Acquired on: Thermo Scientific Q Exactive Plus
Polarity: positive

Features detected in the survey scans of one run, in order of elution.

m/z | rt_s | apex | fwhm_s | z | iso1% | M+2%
120.0808 | 385 | 5.5e5 | 5 | 1 | 8 | -
402.2697 | 387 | 3.1e6 | 5 | 1 | 18 | 3
536.3275 | 387 | 7.2e5 | 9 | 1 | 29 | 5
385.2431 | 387 | 5.5e5 | 5 | 1 | 17 | -
358.2435 | 388 | 7.1e5 | 4 | 1 | 16 | -
455.2486 | 389 | 4.9e5 | 3 | 1 | 30 | -
504.3375 | 389 | 3.8e6 | 4 | 1 | 25 | 5
328.2331 | 389 | 6.7e5 | 11 | 1 | 15 | -
312.2017 | 389 | 6.6e5 | 3 | 1 | 12 | -
481.2619 | 389 | 6.2e5 | 3 | 1 | 20 | -
332.2180 | 389 | 4.5e5 | 4 | 1 | 14 | -
372.2229 | 390 | 3.3e6 | 4 | 1 | 15 | 3
355.1963 | 390 | 5.6e5 | 4 | 1 | 13 | -
227.1280 | 393 | 8.6e5 | 4 | 1 | 13 | -
342.2125 | 395 | 8.4e5 | 3 | 1 | 15 | -
504.2650 | 396 | 4.9e5 | 11 | - | - | -
473.2594 | 397 | 9.4e5 | 3 | 1 | 22 | -
518.3171 | 397 | 8.3e5 | 3 | 1 | 28 | -
580.3540 | 402 | 6.4e5 | 8 | 1 | 27 | 7
425.2394 | 402 | 5.2e5 | 5 | 1 | 20 | -
279.1705 | 403 | 1.6e6 | 5 | 1 | 14 | -
334.1762 | 404 | 5.6e5 | 15 | 1 | 20 | -
525.2664 | 404 | 4.8e5 | 3 | 1 | 29 | -
548.3635 | 405 | 3.7e6 | 4 | 1 | 27 | 6
446.2959 | 405 | 2.4e6 | 5 | 1 | 18 | 4
525.2878 | 405 | 7.0e5 | 3 | 1 | 23 | -
386.2021 | 406 | 1.1e6 | 4 | 1 | 14 | -
402.2698 | 409 | 6.3e5 | 3 | 1 | 17 | -
372.2593 | 411 | 8.4e5 | 11 | 1 | 17 | -
416.2490 | 412 | 3.4e6 | 4 | 1 | 19 | 3
562.3432 | 412 | 6.9e5 | 12 | 1 | 27 | -
548.2910 | 412 | 5.4e5 | 14 | 1 | 25 | -
323.1603 | 413 | 1.5e6 | 7 | 1 | 17 | 2
517.2853 | 413 | 7.6e5 | 10 | 1 | 25 | -
186.1126 | 414 | 1.1e6 | 5 | 1 | 10 | -
281.1959 | 415 | 5.1e5 | 9 | 1 | 12 | -
624.3800 | 416 | 5.5e5 | 9 | 1 | 29 | 7
312.2017 | 416 | 5.2e5 | 5 | - | - | -
130.1121 | 416 | 2.9e6 | 3 | - | - | -
305.2225 | 416 | 2.4e6 | 3 | 1 | 20 | -
153.1149 | 416 | 9.9e5 | 3 | 2 | 16 | -
386.2384 | 416 | 6.8e5 | 5 | 1 | 17 | -
322.1684 | 416 | 5.0e5 | 4 | - | - | -
130.6138 | 416 | 4.8e5 | 3 | - | - | -
87.0806 | 418 | 4.6e5 | 10 | - | - | -
592.3900 | 420 | 2.8e6 | 3 | 1 | 28 | 7
569.3141 | 420 | 6.2e5 | 3 | 1 | 28 | -
274.1700 | 420 | 5.1e5 | 3 | 2 | 30 | -
490.3221 | 421 | 1.6e6 | 5 | 1 | 23 | 5
606.3693 | 421 | 5.3e5 | 8 | 1 | 23 | -
111.0805 | 423 | 8.5e5 | 7 | 1 | 7 | -
281.1862 | 423 | 5.3e5 | 4 | 1 | 18 | -
199.1079 | 426 | 5.7e5 | 4 | - | - | -
446.2961 | 426 | 4.6e5 | 4 | 1 | 22 | -
561.3118 | 427 | 7.1e5 | 9 | 1 | 26 | -
430.2286 | 427 | 4.4e5 | 4 | 1 | 18 | -
592.3177 | 428 | 5.3e5 | 13 | 1 | 27 | 6
343.2203 | 429 | 4.3e5 | 8 | 2 | 31 | -
416.2855 | 429 | 6.3e5 | 7 | 1 | 20 | -
460.2751 | 430 | 3.0e6 | 4 | 1 | 20 | 4
235.1079 | 431 | 1.4e6 | 3 | 1 | 12 | -
304.6963 | 433 | 4.2e6 | 5 | 2 | 29 | -
313.2095 | 433 | 3.1e6 | 5 | 2 | 23 | -
636.4161 | 433 | 2.1e6 | 4 | 1 | 32 | 8
613.3402 | 433 | 5.5e5 | 4 | 1 | 29 | -
623.3677 | 434 | 1.4e6 | 10 | - | - | -
193.0496 | 434 | 6.4e5 | 4 | - | - | -
255.0864 | 434 | 4.8e5 | 4 | - | - | -
534.3482 | 435 | 1.0e6 | 5 | 1 | 27 | 6
470.2610 | 435 | 4.8e5 | 4 | 1 | 24 | -
430.2648 | 436 | 7.2e5 | 5 | 1 | 19 | -
195.0653 | 437 | 5.3e5 | 4 | - | - | -
342.2488 | 437 | 4.5e5 | 9 | 1 | 19 | -
320.1993 | 438 | 8.9e5 | 4 | 2 | 25 | -
311.6860 | 438 | 5.6e5 | 7 | 2 | 31 | -
307.1654 | 439 | 7.6e5 | 3 | 1 | 18 | -
605.3378 | 441 | 6.8e5 | 9 | 1 | 25 | -
365.2333 | 441 | 8.2e5 | 9 | 2 | 38 | -
636.3439 | 441 | 5.7e5 | 11 | 1 | 30 | 9
165.1024 | 442 | 4.8e5 | 4 | - | - | -
249.1698 | 442 | 4.5e5 | 8 | 1 | 14 | -
346.2125 | 443 | 2.6e6 | 3 | 1 | 18 | -
301.1547 | 443 | 1.9e6 | 4 | 1 | 19 | -
88.0758 | 444 | 1.9e6 | 126 | - | - | -
356.2279 | 444 | 5.8e5 | 11 | - | - | -
635.3843 | 445 | 2.9e6 | 4 | 1 | 31 | 9
680.4421 | 445 | 1.4e6 | 4 | 1 | 34 | 8
460.3113 | 445 | 5.7e5 | 7 | 1 | 24 | -
666.3901 | 446 | 4.0e6 | 11 | 1 | 32 | 7
316.1806 | 446 | 8.0e5 | 3 | 2 | 35 | -
504.3008 | 447 | 2.8e6 | 5 | 1 | 25 | 6
578.3742 | 448 | 7.9e5 | 4 | 1 | 29 | -
296.2432 | 448 | 5.9e5 | 6 | 1 | 14 | -
130.0651 | 449 | 8.8e5 | 4 | - | - | -
188.0706 | 449 | 8.4e5 | 4 | 1 | 13 | -
160.0757 | 449 | 7.2e5 | 4 | 1 | 10 | -
251.1853 | 450 | 2.9e6 | 9 | - | - | -
131.0855 | 450 | 6.8e5 | 4 | 1 | 9 | -
649.3636 | 450 | 4.3e5 | 8 | 1 | 29 | -
377.2331 | 451 | 6.8e5 | 4 | 2 | 40 | -
387.2461 | 451 | 8.7e5 | 10 | 2 | 41 | -
325.1857 | 452 | 1.2e6 | 6 | 2 | 35 | -
247.1079 | 452 | 7.3e5 | 4 | 1 | 15 | -
342.2123 | 453 | 3.6e6 | 6 | 2 | 27 | -
333.6989 | 453 | 1.9e6 | 6 | 2 | 32 | -
113.9638 | 453 | 1.1e6 | 128 | - | - | -
307.1652 | 454 | 6.2e5 | 4 | 1 | 20 | -
474.2905 | 454 | 5.9e5 | 4 | 1 | 23 | -
680.3695 | 454 | 4.9e5 | 12 | 1 | 33 | 11
258.1526 | 455 | 9.7e5 | 4 | 2 | 25 | -
371.2512 | 457 | 2.8e6 | 3 | 2 | 36 | -
679.4105 | 457 | 1.6e6 | 3 | 1 | 34 | 8
724.4682 | 457 | 1.3e6 | 3 | 1 | 40 | 10
359.7133 | 457 | 6.3e5 | 3 | 2 | 33 | -
386.2746 | 457 | 5.6e5 | 8 | 1 | 19 | -
362.7377 | 457 | 4.9e5 | 3 | 2 | 32 | -
338.1936 | 458 | 1.3e6 | 4 | 2 | 33 | -
346.7069 | 458 | 7.5e5 | 4 | 2 | 25 | -
659.3556 | 460 | 1.1e6 | 4 | 2 | 69 | -
180.1017 | 460 | 8.5e5 | 4 | 1 | 11 | -
504.3374 | 460 | 4.5e5 | 7 | 1 | 31 | -
710.4163 | 461 | 2.5e6 | 10 | 1 | 36 | -
299.1126 | 461 | 2.5e6 | 4 | 1 | 14 | 2
237.0758 | 461 | 1.1e6 | 4 | 1 | 12 | -
321.0945 | 461 | 9.1e5 | 4 | 1 | 18 | -
622.4004 | 461 | 6.4e5 | 4 | 1 | 33 | -
548.3270 | 462 | 2.7e6 | 3 | 1 | 25 | 5
399.2463 | 462 | 1.0e6 | 4 | 2 | 36 | -
409.2592 | 462 | 1.0e6 | 9 | 2 | 39 | -
316.1391 | 462 | 7.6e5 | 4 | 1 | 15 | -
344.1705 | 462 | 6.1e5 | 4 | 1 | 14 | -
193.0495 | 462 | 6.0e5 | 4 | 1 | 10 | -
615.8397 | 462 | 4.6e5 | 4 | 2 | 64 | -
355.7121 | 464 | 3.0e6 | 8 | 2 | 31 | -
347.1989 | 464 | 1.7e6 | 7 | 2 | 32 | -
258.1527 | 464 | 1.1e6 | 3 | 2 | 24 | -
378.2406 | 464 | 7.7e5 | 5 | 2 | 30 | -
337.1758 | 464 | 6.8e5 | 4 | 1 | 22 | -
400.2540 | 465 | 7.3e5 | 16 | - | - | -
371.2157 | 466 | 4.7e5 | 12 | 2 | 38 | -
393.2642 | 467 | 3.3e6 | 4 | 2 | 35 | -
768.4946 | 467 | 9.4e5 | 3 | 1 | 39 | 11
381.7265 | 467 | 6.4e5 | 4 | 2 | 27 | -
82.2727 | 467 | 4.6e5 | 4 | - | - | -
384.7512 | 467 | 4.3e5 | 4 | 2 | 44 | -
723.4369 | 467 | 8.5e5 | 4 | 1 | 36 | -
754.4428 | 469 | 1.5e6 | 10 | 1 | 37 | 10
360.2068 | 469 | 1.2e6 | 4 | 2 | 32 | -
368.7201 | 469 | 6.3e5 | 4 | 2 | 36 | -
518.3169 | 469 | 5.0e5 | 5 | 1 | 26 | -
424.1900 | 470 | 2.0e6 | 4 | 1 | 22 | -
431.2724 | 471 | 9.4e5 | 10 | 2 | 42 | -
421.2593 | 472 | 9.1e5 | 4 | 2 | 39 | -
387.2413 | 472 | 6.4e5 | 10 | - | - | -
295.2117 | 472 | 4.4e5 | 10 | 1 | 14 | -
430.3011 | 473 | 4.3e5 | 8 | 1 | 23 | -
377.7253 | 475 | 3.5e6 | 9 | 2 | 38 | -
369.2120 | 475 | 2.0e6 | 7 | 2 | 38 | -
592.3535 | 476 | 2.3e6 | 4 | 1 | 27 | 6
403.7395 | 476 | 5.7e5 | 4 | 2 | 42 | -
767.4631 | 476 | 4.6e5 | 4 | 1 | 39 | -
415.2773 | 477 | 3.1e6 | 4 | 2 | 41 | -
424.1899 | 477 | 2.3e6 | 3 | 1 | 21 | -
393.2291 | 477 | 9.4e5 | 9 | 2 | 30 | -
812.5209 | 477 | 7.8e5 | 3 | 1 | 38 | -
146.0601 | 478 | 2.1e6 | 6 | 1 | 8 | -
163.1330 | 478 | 8.3e5 | 7 | 1 | 9 | -
382.2198 | 479 | 1.2e6 | 4 | 2 | 31 | -
390.7330 | 479 | 6.1e5 | 4 | 2 | 32 | -
289.1646 | 479 | 4.7e5 | 4 | 1 | 16 | -
453.2854 | 480 | 9.1e5 | 10 | 2 | 45 | -
443.2725 | 481 | 8.4e5 | 4 | 2 | 35 | -
798.4691 | 482 | 1.0e6 | 9 | 1 | 42 | -
364.2435 | 483 | 7.6e5 | 4 | 2 | 32 | -
562.3431 | 483 | 4.7e5 | 4 | 1 | 27 | -
399.7384 | 484 | 3.6e6 | 9 | 2 | 38 | -
343.1388 | 484 | 3.2e6 | 4 | 1 | 15 | 2
388.1966 | 484 | 3.1e6 | 4 | 1 | 18 | 3
365.1208 | 484 | 2.0e6 | 4 | 1 | 17 | -
391.2250 | 484 | 2.0e6 | 7 | 2 | 35 | -
237.0758 | 484 | 1.4e6 | 4 | 1 | 12 | -
422.2671 | 484 | 1.0e6 | 7 | 2 | 40 | -
828.5156 | 486 | 4.1e6 | 4 | 1 | 40 | 10
437.2905 | 486 | 3.0e6 | 4 | 2 | 45 | -
394.2161 | 486 | 7.3e5 | 3 | 1 | 20 | -
425.7525 | 486 | 6.1e5 | 4 | 2 | 38 | -
415.2417 | 487 | 1.1e6 | 10 | 2 | 37 | -
475.2986 | 487 | 8.3e5 | 9 | 2 | 45 | -
356.2543 | 487 | 6.3e5 | 3 | 1 | 21 | -
636.3800 | 488 | 1.9e6 | 5 | 1 | 28 | 7
404.2330 | 488 | 1.1e6 | 4 | 2 | 39 | -
100.0757 | 488 | 9.9e5 | 201 | - | - | -
412.7462 | 488 | 5.9e5 | 4 | - | - | -
465.2856 | 490 | 7.2e5 | 4 | 2 | 42 | -
220.1699 | 491 | 4.9e5 | 4 | 1 | 13 | -
430.7664 | 491 | 3.2e6 | 9 | 1 | 8 | -
842.4952 | 491 | 6.5e5 | 9 | 1 | 41 | 12
386.2567 | 493 | 7.4e5 | 4 | 2 | 34 | -
377.7436 | 493 | 4.4e5 | 4 | 2 | 29 | -
421.7514 | 493 | 3.7e6 | 8 | 2 | 43 | -
